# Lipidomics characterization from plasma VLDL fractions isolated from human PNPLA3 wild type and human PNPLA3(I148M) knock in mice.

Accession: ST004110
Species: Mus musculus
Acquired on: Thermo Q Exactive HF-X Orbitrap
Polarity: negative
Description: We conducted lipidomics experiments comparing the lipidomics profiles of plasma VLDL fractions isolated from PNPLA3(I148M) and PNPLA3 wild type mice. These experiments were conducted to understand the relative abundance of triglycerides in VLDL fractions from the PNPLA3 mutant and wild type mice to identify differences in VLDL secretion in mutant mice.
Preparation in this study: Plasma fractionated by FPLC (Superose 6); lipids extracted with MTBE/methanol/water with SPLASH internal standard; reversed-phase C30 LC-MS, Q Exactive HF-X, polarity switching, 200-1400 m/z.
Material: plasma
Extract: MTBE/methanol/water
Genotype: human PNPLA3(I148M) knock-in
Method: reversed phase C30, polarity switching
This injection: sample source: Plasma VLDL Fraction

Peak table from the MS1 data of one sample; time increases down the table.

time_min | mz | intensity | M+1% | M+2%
9.75 | 249.010 | 1.7e5 | - | -
9.75 | 330.112 | 8.1e4 | - | -
9.75 | 346.997 | 7.0e4 | - | -
9.77 | 262.990 | 9.6e4 | - | -
9.78 | 466.945 | 8.3e4 | - | -
9.78 | 376.068 | 7.2e4 | - | -
9.81 | 456.898 | 5.5e4 | - | -
9.83 | 253.145 | 8.3e4 | - | -
9.83 | 237.076 | 6.8e4 | - | -
9.83 | 287.070 | 6.3e4 | - | -
9.84 | 640.810 | 8.2e4 | - | -
9.84 | 552.943 | 6.3e4 | - | -
9.86 | 222.878 | 5.1e4 | - | -
9.89 | 248.730 | 1.4e5 | - | -
9.89 | 582.909 | 8.0e4 | - | -
9.89 | 514.922 | 7.3e4 | - | -
9.89 | 372.127 | 6.6e4 | - | -
9.90 | 542.854 | 6.3e4 | - | -
9.90 | 735.582 | 5.4e4 | - | -
9.92 | 458.895 | 7.1e4 | - | -
9.93 | 224.994 | 1.3e5 | - | -
9.93 | 590.898 | 6.4e4 | - | -
9.93 | 245.989 | 6.1e4 | - | -
9.96 | 248.831 | 9.0e4 | - | -
9.96 | 586.837 | 6.1e4 | - | -
9.96 | 256.956 | 5.9e4 | - | -
9.96 | 219.098 | 5.0e4 | - | -
9.98 | 415.925 | 5.0e4 | - | -
9.99 | 249.964 | 7.3e4 | - | -
9.99 | 355.087 | 6.3e4 | - | -
9.99 | 508.894 | 6.0e4 | - | -
10.02 | 642.807 | 9.0e4 | - | -
10.02 | 658.821 | 6.3e4 | - | -
10.04 | 452.923 | 1.4e5 | - | -
10.04 | 652.829 | 8.8e4 | - | -
10.04 | 294.954 | 8.6e4 | - | -
10.06 | 299.098 | 9.0e4 | - | -
10.06 | 844.949 | 5.0e4 | - | -
10.08 | 210.884 | 8.7e4 | - | -
10.09 | 250.160 | 9.8e4 | - | -
10.09 | 492.856 | 5.9e4 | - | -
10.11 | 458.895 | 8.0e4 | - | -
10.14 | 838.948 | 8.2e4 | - | -
10.14 | 756.945 | 6.7e4 | - | -
10.15 | 237.076 | 7.1e4 | - | -
10.15 | 602.854 | 6.3e4 | - | -
10.17 | 248.937 | 1.4e5 | - | -
10.17 | 814.601 | 7.6e4 | - | -
10.18 | 362.942 | 6.4e4 | - | -
10.20 | 249.119 | 1.1e5 | - | -
10.20 | 242.177 | 9.7e4 | - | -
10.20 | 472.936 | 9.1e4 | - | -
10.21 | 353.955 | 7.4e4 | - | -
10.23 | 357.065 | 5.7e4 | - | -
10.24 | 224.994 | 1.4e5 | - | -
10.24 | 325.184 | 8.1e4 | - | -
10.26 | 346.997 | 7.3e4 | - | -
10.27 | 262.990 | 1.0e5 | - | -
10.27 | 500.907 | 7.6e4 | - | -
10.29 | 640.810 | 6.9e4 | - | -
10.29 | 456.898 | 6.7e4 | - | -
10.29 | 424.889 | 5.2e4 | - | -
10.32 | 248.829 | 1.1e5 | - | -
10.33 | 443.152 | 6.9e4 | - | -
10.33 | 610.843 | 5.7e4 | - | -
10.36 | 550.945 | 1.0e5 | - | -
10.36 | 249.119 | 9.1e4 | - | -
10.36 | 237.076 | 8.0e4 | - | -
10.36 | 357.117 | 5.5e4 | - | -
10.37 | 224.997 | 1.2e5 | - | -
10.37 | 236.930 | 1.1e5 | - | -
10.37 | 652.829 | 1.1e5 | - | -
10.39 | 249.120 | 6.7e4 | - | -
10.39 | 514.921 | 5.7e4 | - | -
10.39 | 231.049 | 5.4e4 | - | -
10.42 | 224.993 | 1.1e5 | - | -
10.42 | 248.826 | 9.3e4 | - | -
10.42 | 267.068 | 8.8e4 | - | -
10.42 | 330.112 | 7.1e4 | - | -
10.45 | 845.589 | 1.2e5 | - | -
10.45 | 735.582 | 9.9e4 | - | -
10.45 | 582.909 | 6.9e4 | - | -
10.46 | 769.573 | 1.2e5 | - | -
10.46 | 376.068 | 6.5e4 | - | -
10.49 | 249.214 | 1.0e5 | - | -
10.49 | 249.964 | 9.4e4 | - | -
10.49 | 357.064 | 8.4e4 | - | -
10.51 | 249.014 | 1.2e5 | - | -
10.52 | 248.730 | 1.6e5 | - | -
10.52 | 472.936 | 7.0e4 | - | -
10.54 | 236.930 | 7.3e4 | - | -
10.55 | 550.945 | 6.8e4 | - | -
10.55 | 634.881 | 5.8e4 | - | -
10.55 | 414.985 | 4.9e4 | - | -
10.58 | 249.964 | 8.6e4 | - | -
10.58 | 237.076 | 6.7e4 | - | -
10.60 | 253.145 | 8.6e4 | - | -
10.61 | 514.894 | 1.1e5 | - | -
10.61 | 582.882 | 6.4e4 | - | -
10.61 | 621.868 | 4.9e4 | - | -
10.62 | 208.073 | 8.4e4 | - | -
10.64 | 367.135 | 6.2e4 | - | -
10.65 | 540.858 | 9.1e4 | - | -
10.65 | 362.876 | 8.0e4 | - | -
10.65 | 514.921 | 7.7e4 | - | -
10.67 | 249.214 | 1.2e5 | - | -
10.67 | 346.997 | 8.8e4 | - | -
10.67 | 458.894 | 6.8e4 | - | -
10.67 | 243.060 | 6.5e4 | - | -
10.68 | 747.618 | 9.9e4 | - | -
10.68 | 652.829 | 8.9e4 | - | -
10.68 | 658.819 | 6.3e4 | - | -
10.71 | 224.993 | 1.3e5 | - | -
10.71 | 330.112 | 9.6e4 | - | -
10.71 | 231.048 | 6.6e4 | - | -
10.71 | 250.981 | 6.5e4 | - | -
10.73 | 218.078 | 7.2e4 | - | -
10.74 | 727.601 | 9.1e4 | - | -
10.74 | 482.958 | 7.7e4 | - | -
10.74 | 253.145 | 6.2e4 | - | -
10.77 | 610.843 | 7.1e4 | - | -
10.79 | 353.955 | 7.6e4 | - | -
10.79 | 393.943 | 7.3e4 | - | -
10.82 | 367.135 | 7.8e4 | - | -
10.82 | 590.898 | 4.9e4 | - | -
10.85 | 362.942 | 7.4e4 | - | -
10.85 | 840.945 | 6.3e4 | - | -
10.86 | 735.582 | 8.0e4 | - | -
10.86 | 602.853 | 6.6e4 | - | -
10.88 | 343.124 | 8.3e4 | - | -
10.89 | 845.590 | 1.3e5 | - | -
10.89 | 249.117 | 8.5e4 | - | -
10.91 | 311.169 | 9.0e4 | - | -
10.91 | 245.989 | 6.7e4 | - | -
10.91 | 371.902 | 5.1e4 | - | -
10.92 | 236.930 | 8.6e4 | - | -
10.92 | 242.177 | 8.3e4 | - | -
10.92 | 230.041 | 6.5e4 | - | -
10.93 | 540.857 | 8.8e4 | - | -
10.93 | 249.964 | 7.0e4 | - | -
10.93 | 500.907 | 5.2e4 | - | -
10.95 | 846.593 | 7.8e4 | - | -
10.95 | 280.090 | 7.3e4 | - | -
10.95 | 357.065 | 6.9e4 | - | -
10.95 | 393.944 | 5.6e4 | - | -
10.96 | 325.184 | 9.3e4 | - | -
10.98 | 249.214 | 1.0e5 | - | -
10.98 | 726.646 | 7.6e4 | - | -
10.98 | 552.943 | 7.3e4 | - | -
10.99 | 224.995 | 1.4e5 | - | -
10.99 | 582.908 | 8.3e4 | - | -
10.99 | 642.808 | 6.5e4 | - | -
10.99 | 756.945 | 6.4e4 | - | -
10.99 | 638.813 | 4.8e4 | - | -
11.02 | 376.068 | 7.0e4 | - | -
11.02 | 443.151 | 6.6e4 | - | -
11.02 | 762.602 | 6.2e4 | - | -
11.02 | 287.070 | 5.8e4 | - | -
11.04 | 262.990 | 9.9e4 | - | -
11.04 | 590.899 | 7.1e4 | - | -
11.05 | 540.858 | 7.9e4 | - | -
11.07 | 250.981 | 1.2e5 | - | -
11.07 | 299.098 | 9.1e4 | - | -
11.07 | 239.067 | 6.3e4 | - | -
11.08 | 814.603 | 6.4e4 | - | -
11.10 | 652.829 | 9.2e4 | - | -
11.10 | 237.076 | 6.6e4 | - | -
11.11 | 294.954 | 8.1e4 | - | -
11.11 | 357.117 | 6.9e4 | - | -
11.11 | 239.903 | 6.3e4 | - | -
11.13 | 362.876 | 8.0e4 | - | -
11.13 | 369.879 | 7.4e4 | - | -
11.13 | 212.965 | 6.4e4 | - | -
11.13 | 586.838 | 6.2e4 | - | -
11.16 | 838.949 | 1.2e5 | - | -
11.16 | 245.989 | 8.5e4 | - | -
11.16 | 453.432 | 5.0e4 | - | -
11.17 | 550.945 | 7.0e4 | - | -
11.18 | 735.583 | 8.2e4 | - | -
11.18 | 208.073 | 7.7e4 | - | -
11.20 | 506.872 | 6.2e4 | - | -
11.21 | 311.169 | 8.9e4 | - | -
11.21 | 362.942 | 7.7e4 | - | -
11.21 | 299.098 | 7.5e4 | - | -
11.21 | 552.942 | 5.5e4 | - | -
11.24 | 514.894 | 1.1e5 | - | -
11.26 | 500.906 | 8.0e4 | - | -
11.26 | 456.898 | 6.5e4 | - | -
11.27 | 249.117 | 9.1e4 | - | -
11.27 | 640.810 | 7.9e4 | - | -
11.27 | 306.919 | 6.5e4 | - | -
11.29 | 248.937 | 1.6e5 | - | -
11.29 | 304.914 | 7.4e4 | - | -
11.30 | 726.646 | 7.3e4 | - | -
11.30 | 372.127 | 5.7e4 | - | -
11.32 | 658.821 | 5.8e4 | - | -
11.33 | 353.955 | 8.4e4 | - | -
11.33 | 376.068 | 5.2e4 | - | -
11.36 | 249.964 | 1.2e5 | - | -
11.36 | 249.121 | 9.8e4 | - | -
